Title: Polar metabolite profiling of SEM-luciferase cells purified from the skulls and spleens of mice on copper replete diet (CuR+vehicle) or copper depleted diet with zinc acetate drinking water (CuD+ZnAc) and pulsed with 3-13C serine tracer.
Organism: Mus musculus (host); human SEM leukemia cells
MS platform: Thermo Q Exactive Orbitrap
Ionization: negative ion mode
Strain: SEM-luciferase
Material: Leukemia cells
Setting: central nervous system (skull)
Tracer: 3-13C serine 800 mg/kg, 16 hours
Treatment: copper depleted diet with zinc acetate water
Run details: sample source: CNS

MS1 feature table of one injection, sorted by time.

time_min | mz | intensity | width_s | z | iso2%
7.84 | 229.959 | 4.6e5 | 16 | - | -
7.84 | 269.015 | 4.3e5 | 7 | - | -
7.84 | 143.047 | 3.9e5 | 15 | - | -
7.84 | 764.213 | 3.7e5 | 7 | - | -
7.84 | 84.009 | 3.7e5 | 14 | - | -
7.84 | 108.022 | 3.4e5 | 6 | - | -
7.86 | 353.055 | 4.6e6 | 16 | 1 | -
7.86 | 199.983 | 2.0e6 | 35 | - | -
7.86 | 663.155 | 1.9e6 | 11 | - | -
7.86 | 422.041 | 1.7e6 | 10 | - | -
7.86 | 513.096 | 1.7e6 | 8 | - | -
7.86 | 197.022 | 1.7e6 | 10 | - | -
7.86 | 383.065 | 9.0e5 | 11 | - | -
7.86 | 170.017 | 6.9e5 | 8 | - | -
7.86 | 420.026 | 3.9e5 | 11 | - | -
7.86 | 332.058 | 3.7e5 | 10 | - | -
7.86 | 253.003 | 3.6e5 | 5 | - | -
7.88 | 430.010 | 3.7e6 | 11 | 1 | -
7.88 | 167.005 | 1.7e6 | 13 | - | -
7.88 | 116.036 | 1.3e6 | 13 | - | -
7.88 | 168.020 | 8.1e5 | 5 | - | -
7.88 | 233.031 | 7.6e5 | 25 | - | -
7.88 | 651.967 | 6.6e5 | 9 | - | -
7.88 | 363.057 | 5.6e5 | 17 | - | -
7.88 | 610.057 | 4.7e5 | 6 | - | -
7.90 | 448.021 | 3.7e6 | 11 | 1 | -
7.90 | 331.556 | 2.1e6 | 11 | - | -
7.90 | 277.975 | 1.4e6 | 10 | - | -
7.90 | 122.991 | 9.1e5 | 16 | - | -
7.90 | 166.055 | 8.3e5 | 16 | - | -
7.90 | 281.471 | 8.2e5 | 17 | - | -
7.90 | 436.083 | 5.6e5 | 13 | - | -
7.90 | 307.049 | 4.6e5 | 9 | - | -
7.90 | 107.992 | 4.5e5 | 11 | - | -
7.90 | 151.004 | 4.4e5 | 14 | - | -
7.90 | 296.989 | 4.0e5 | 14 | - | -
7.90 | 302.103 | 3.3e5 | 8 | - | -
7.90 | 279.054 | 3.0e5 | 9 | - | -
7.92 | 232.984 | 1.5e6 | 18 | - | -
7.92 | 218.031 | 1.4e6 | 22 | - | -
7.92 | 136.041 | 1.2e6 | 15 | - | -
7.92 | 139.023 | 1.1e6 | 14 | - | -
7.92 | 116.072 | 1.1e6 | 17 | - | -
7.92 | 168.020 | 9.6e5 | 10 | - | -
7.92 | 294.992 | 6.4e5 | 16 | - | -
7.92 | 320.966 | 4.9e5 | 7 | - | -
7.92 | 331.099 | 4.4e5 | 5 | - | -
7.92 | 150.002 | 4.2e5 | 8 | - | -
7.92 | 152.036 | 3.9e5 | 15 | - | -
7.92 | 183.013 | 3.8e5 | 10 | - | -
7.94 | 249.026 | 3.7e6 | 48 | 1 | -
7.94 | 273.093 | 1.6e6 | 26 | - | -
7.94 | 110.991 | 1.4e6 | 19 | - | -
7.94 | 121.030 | 1.2e6 | 17 | - | -
7.94 | 295.886 | 8.9e5 | 16 | - | -
7.94 | 168.005 | 8.7e5 | 9 | - | -
7.94 | 449.076 | 6.7e5 | 13 | - | -
7.94 | 242.177 | 6.4e5 | 17 | - | -
7.94 | 122.025 | 5.6e5 | 13 | - | -
7.94 | 92.048 | 4.9e5 | 13 | - | -
7.94 | 127.493 | 4.7e5 | 6 | - | -
7.94 | 153.002 | 4.6e5 | 9 | - | -
7.94 | 144.031 | 4.3e5 | 14 | - | -
7.94 | 664.154 | 3.9e5 | 6 | - | -
7.94 | 78.958 | 3.4e5 | 21 | - | -
7.94 | 290.993 | 3.2e5 | 9 | - | -
7.95 | 339.059 | 4.1e6 | 24 | 1 | -
7.95 | 145.062 | 3.4e6 | 5 | - | -
7.95 | 435.080 | 3.1e6 | 16 | - | -
7.95 | 603.058 | 2.4e6 | 8 | 1 | -
7.95 | 134.047 | 2.1e6 | 8 | - | -
7.95 | 404.016 | 1.9e6 | 8 | - | -
7.95 | 603.161 | 1.5e6 | 10 | - | -
7.95 | 288.999 | 9.9e5 | 14 | - | -
7.95 | 512.105 | 7.1e5 | 11 | - | -
7.95 | 700.122 | 6.7e5 | 9 | - | -
7.95 | 234.981 | 5.5e5 | 16 | - | -
7.95 | 112.012 | 4.5e5 | 8 | - | -
7.95 | 193.036 | 4.4e5 | 16 | - | -
7.95 | 495.081 | 3.4e5 | 10 | - | -
7.95 | 329.032 | 3.2e5 | 7 | - | -
7.97 | 374.116 | 3.5e6 | 13 | 1 | -
7.97 | 80.965 | 2.0e6 | 23 | - | -
7.97 | 286.001 | 1.7e6 | 14 | - | -
7.97 | 383.987 | 1.3e6 | 10 | - | -
7.97 | 293.177 | 1.1e6 | 19 | - | -
7.97 | 215.068 | 8.8e5 | 8 | - | -
7.97 | 266.061 | 5.9e5 | 11 | - | -
7.97 | 168.043 | 5.4e5 | 10 | - | -
7.97 | 88.042 | 5.2e5 | 8 | - | -
7.97 | 419.066 | 4.9e5 | 11 | - | -
7.97 | 229.987 | 4.7e5 | 14 | - | -
7.97 | 221.083 | 4.6e5 | 15 | - | -
7.97 | 305.065 | 4.3e5 | 18 | - | -
7.97 | 409.045 | 3.8e5 | 9 | - | -
7.97 | 295.068 | 2.8e5 | 7 | - | -
7.99 | 335.063 | 1.7e6 | 11 | - | -
7.99 | 368.040 | 1.5e6 | 8 | - | -
7.99 | 303.467 | 1.4e6 | 14 | - | -
7.99 | 255.048 | 1.2e6 | 11 | - | -
7.99 | 492.079 | 7.6e5 | 9 | - | -
7.99 | 259.978 | 7.4e5 | 13 | - | -
7.99 | 461.076 | 7.4e5 | 15 | - | -
7.99 | 556.096 | 6.5e5 | 9 | - | -
7.99 | 715.106 | 4.2e5 | 5 | - | -
7.99 | 445.045 | 3.0e5 | 5 | - | -
8.01 | 538.084 | 3.4e6 | 9 | 1 | -
8.01 | 544.071 | 1.7e6 | 14 | 1 | -
8.01 | 365.038 | 1.6e6 | 15 | - | -
8.01 | 138.986 | 1.5e6 | 21 | - | -
8.01 | 331.052 | 1.4e6 | 18 | - | -
8.01 | 521.082 | 1.4e6 | 8 | - | -
8.01 | 233.079 | 7.2e5 | 10 | - | -
8.01 | 102.056 | 6.0e5 | 15 | - | -
8.01 | 347.027 | 5.7e5 | 24 | - | -
8.01 | 76.970 | 5.2e5 | 11 | - | -
8.01 | 721.182 | 3.9e5 | 7 | - | -
8.01 | 313.165 | 3.6e5 | 13 | - | -
8.01 | 86.516 | 3.4e5 | 5 | - | -
8.03 | 339.201 | 3.9e6 | 26 | - | -
8.03 | 493.053 | 2.1e6 | 7 | - | -
8.03 | 134.048 | 2.0e6 | 11 | - | -
8.03 | 203.020 | 1.9e6 | 10 | - | -
8.03 | 698.084 | 1.9e6 | 10 | 1 | 51
8.03 | 818.139 | 1.2e6 | 6 | - | -
8.03 | 576.033 | 9.9e5 | 6 | - | -
8.03 | 285.990 | 9.7e5 | 13 | - | -
8.03 | 130.088 | 8.5e5 | 10 | - | -
8.03 | 429.050 | 7.1e5 | 9 | - | -
8.03 | 78.959 | 6.0e5 | 9 | - | -
8.03 | 216.016 | 5.6e5 | 13 | - | -
8.03 | 313.062 | 5.5e5 | 19 | - | -
8.03 | 85.005 | 4.3e5 | 15 | - | -
8.05 | 163.062 | 2.0e6 | 9 | - | -
8.05 | 381.008 | 1.3e6 | 10 | - | -
8.05 | 421.064 | 9.2e5 | 9 | - | -
8.05 | 803.155 | 8.8e5 | 6 | - | -
8.05 | 478.070 | 8.4e5 | 9 | - | -
8.05 | 112.052 | 8.4e5 | 10 | - | -
8.05 | 550.147 | 7.3e5 | 6 | - | -
8.07 | 255.234 | 2.9e6 | 24 | - | -
8.07 | 114.056 | 2.3e6 | 19 | - | -
8.07 | 316.035 | 1.4e6 | 8 | - | -
8.07 | 151.527 | 8.3e5 | 10 | - | -
8.09 | 119.035 | 4.1e6 | 11 | - | -
8.09 | 124.013 | 3.2e6 | 7 | - | -
8.09 | 596.087 | 2.4e6 | 7 | - | -
8.09 | 79.957 | 2.3e6 | 3 | - | -
8.09 | 258.986 | 1.7e6 | 18 | - | -
8.09 | 323.026 | 1.1e6 | 5 | - | -
8.11 | 570.999 | 1.9e6 | 10 | - | -
8.11 | 127.052 | 1.5e6 | 9 | - | -
8.11 | 369.058 | 1.1e6 | 8 | - | -
8.13 | 963.156 | 2.5e6 | 10 | - | -
8.13 | 721.104 | 2.3e6 | 9 | - | -
8.13 | 381.112 | 2.1e6 | 14 | - | -
8.13 | 393.050 | 1.7e6 | 10 | - | -
8.15 | 125.005 | 1.8e6 | 11 | - | -
8.15 | 273.001 | 1.7e6 | 13 | - | -
8.15 | 912.135 | 1.5e6 | 9 | - | -
8.16 | 251.019 | 3.6e6 | 13 | - | -
8.16 | 550.069 | 3.3e6 | 13 | - | -
8.16 | 174.984 | 3.3e6 | 32 | - | -
8.16 | 425.056 | 3.1e6 | 14 | - | -
8.16 | 79.957 | 3.0e6 | 16 | - | -
8.16 | 874.101 | 1.8e6 | 5 | - | -
8.18 | 749.086 | 3.5e6 | 13 | - | -
8.18 | 391.034 | 1.8e6 | 13 | - | -
8.18 | 128.008 | 1.0e6 | 9 | - | -
8.20 | 349.043 | 1.7e6 | 8 | - | -
8.26 | 218.068 | 4.3e6 | 15 | - | -
8.26 | 521.035 | 1.5e6 | 15 | - | -
8.28 | 175.343 | 2.1e6 | 14 | - | -
8.30 | 212.999 | 4.1e6 | 31 | - | -
8.36 | 375.004 | 2.7e6 | 13 | - | -
8.36 | 80.965 | 1.6e6 | 6 | - | -
8.36 | 72.993 | 1.4e6 | 19 | - | -
8.37 | 86.001 | 3.7e6 | 19 | - | -
8.37 | 351.081 | 2.5e6 | 7 | - | -
8.39 | 73.030 | 2.8e6 | 13 | - | -
8.39 | 253.003 | 2.1e6 | 31 | - | -
8.43 | 155.993 | 2.3e6 | 11 | - | -
8.43 | 570.999 | 2.0e6 | 48 | - | -
8.43 | 487.202 | 1.9e6 | 23 | - | -
8.43 | 350.050 | 1.6e6 | 8 | - | -
8.47 | 86.001 | 3.1e6 | 9 | - | -
8.49 | 324.095 | 3.2e6 | 11 | - | -
8.49 | 529.087 | 1.4e6 | 14 | - | -
8.51 | 360.047 | 4.5e6 | 32 | 1 | -
8.51 | 389.014 | 3.8e6 | 22 | - | -
8.51 | 131.047 | 3.0e6 | 11 | - | -
8.51 | 117.008 | 2.3e6 | 27 | - | -
8.51 | 197.982 | 2.1e6 | 10 | - | -
8.53 | 535.028 | 2.3e6 | 25 | - | -
8.53 | 91.717 | 1.9e6 | 27 | - | -
8.55 | 85.030 | 4.3e6 | 35 | - | -
8.55 | 139.004 | 1.4e6 | 9 | - | -
8.56 | 323.063 | 2.4e6 | 34 | - | -
8.58 | 681.100 | 4.5e6 | 9 | - | -
8.58 | 406.010 | 3.8e6 | 7 | - | -
